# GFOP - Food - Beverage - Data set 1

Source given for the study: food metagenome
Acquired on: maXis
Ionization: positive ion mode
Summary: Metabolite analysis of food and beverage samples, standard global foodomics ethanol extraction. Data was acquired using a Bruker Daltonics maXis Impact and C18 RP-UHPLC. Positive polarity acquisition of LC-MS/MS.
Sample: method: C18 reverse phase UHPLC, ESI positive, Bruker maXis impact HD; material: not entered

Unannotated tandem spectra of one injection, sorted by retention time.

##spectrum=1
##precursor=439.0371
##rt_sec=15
│ m/z │ I(rel) % │
│ 96.9205 │ 21 │
│ 98.9175 │ 10 │
│ 185.0408 │ 17 │
│ 186.0441 │ 2 │
│ 203.0514 │ 59 │
│ 204.0553 │ 3 │
│ 229.0313 │ 4 │
│ 247.0410 │ 8 │
│ 261.0546 │ 12 │
│ 277.0850 │ 2 │
│ 365.1042 │ 100 │
│ 366.1090 │ 15 │
│ 381.0787 │ 15 │
$$$$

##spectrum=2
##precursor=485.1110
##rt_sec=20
│ m/z │ I(rel) % │
│ 136.0590 │ 5 │
│ 201.0116 │ 4 │
│ 229.0282 │ 33 │
│ 237.1073 │ 3 │
│ 243.0476 │ 8 │
│ 247.0400 │ 72 │
│ 247.0740 │ 6 │
│ 248.0446 │ 8 │
│ 249.0496 │ 4 │
│ 251.1250 │ 6 │
│ 261.0564 │ 100 │
│ 261.0901 │ 15 │
│ 262.0667 │ 4 │
│ 275.0745 │ 10 │
$$$$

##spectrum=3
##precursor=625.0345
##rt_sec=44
│ m/z │ I(rel) % │
│ 393.9693 │ 2 │
│ 455.9875 │ 2 │
│ 475.9936 │ 2 │
│ 477.9897 │ 4 │
│ 540.0062 │ 11 │
│ 558.0164 │ 4 │
│ 622.0290 │ 100 │
│ 623.0317 │ 18 │
$$$$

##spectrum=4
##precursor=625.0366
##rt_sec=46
│ m/z │ I(rel) % │
│ 393.9692 │ 3 │
│ 455.9868 │ 2 │
│ 475.9925 │ 3 │
│ 477.9885 │ 4 │
│ 540.0054 │ 12 │
│ 558.0165 │ 4 │
│ 622.0286 │ 100 │
│ 623.0312 │ 19 │
$$$$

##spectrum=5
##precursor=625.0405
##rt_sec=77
│ m/z │ I(rel) % │
│ 393.9694 │ 2 │
│ 455.9871 │ 2 │
│ 475.9932 │ 2 │
│ 477.9885 │ 4 │
│ 540.0054 │ 12 │
│ 558.0159 │ 4 │
│ 622.0287 │ 100 │
│ 623.0316 │ 18 │
$$$$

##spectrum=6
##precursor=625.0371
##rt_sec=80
│ m/z │ I(rel) % │
│ 393.9693 │ 3 │
│ 475.9929 │ 2 │
│ 477.9890 │ 4 │
│ 540.0053 │ 11 │
│ 558.0172 │ 4 │
│ 622.0291 │ 100 │
│ 623.0323 │ 18 │
$$$$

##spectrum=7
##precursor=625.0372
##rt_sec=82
│ m/z │ I(rel) % │
│ 393.9704 │ 2 │
│ 455.9874 │ 2 │
│ 475.9924 │ 2 │
│ 477.9895 │ 5 │
│ 540.0059 │ 12 │
│ 558.0175 │ 4 │
│ 622.0288 │ 100 │
│ 623.0317 │ 18 │
$$$$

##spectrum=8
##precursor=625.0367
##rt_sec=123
│ m/z │ I(rel) % │
│ 393.9689 │ 2 │
│ 455.9865 │ 2 │
│ 475.9926 │ 3 │
│ 477.9894 │ 5 │
│ 540.0062 │ 11 │
│ 558.0169 │ 4 │
│ 622.0290 │ 100 │
│ 623.0322 │ 19 │
$$$$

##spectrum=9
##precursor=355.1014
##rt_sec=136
│ m/z │ I(rel) % │
│ 89.0384 │ 3 │
│ 117.0312 │ 3 │
│ 135.0424 │ 18 │
│ 136.0446 │ 2 │
│ 145.0264 │ 21 │
│ 163.0369 │ 100 │
│ 164.0394 │ 9 │
$$$$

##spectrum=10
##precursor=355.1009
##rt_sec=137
│ m/z │ I(rel) % │
│ 135.0424 │ 17 │
│ 145.0270 │ 16 │
│ 163.0373 │ 100 │
│ 164.0401 │ 11 │
│ 165.0425 │ 2 │
$$$$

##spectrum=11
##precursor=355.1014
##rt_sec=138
│ m/z │ I(rel) % │
│ 117.0321 │ 5 │
│ 135.0421 │ 15 │
│ 145.0267 │ 14 │
│ 163.0372 │ 100 │
│ 164.0410 │ 8 │
$$$$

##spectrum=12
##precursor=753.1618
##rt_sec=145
│ m/z │ I(rel) % │
│ 163.0386 │ 5 │
│ 219.0220 │ 10 │
│ 377.0819 │ 13 │
│ 399.0633 │ 100 │
│ 400.0720 │ 17 │
│ 401.0709 │ 7 │
│ 472.9883 │ 6 │
│ 622.0193 │ 7 │
│ 709.9429 │ 5 │
│ 711.9329 │ 10 │
│ 713.9273 │ 5 │
$$$$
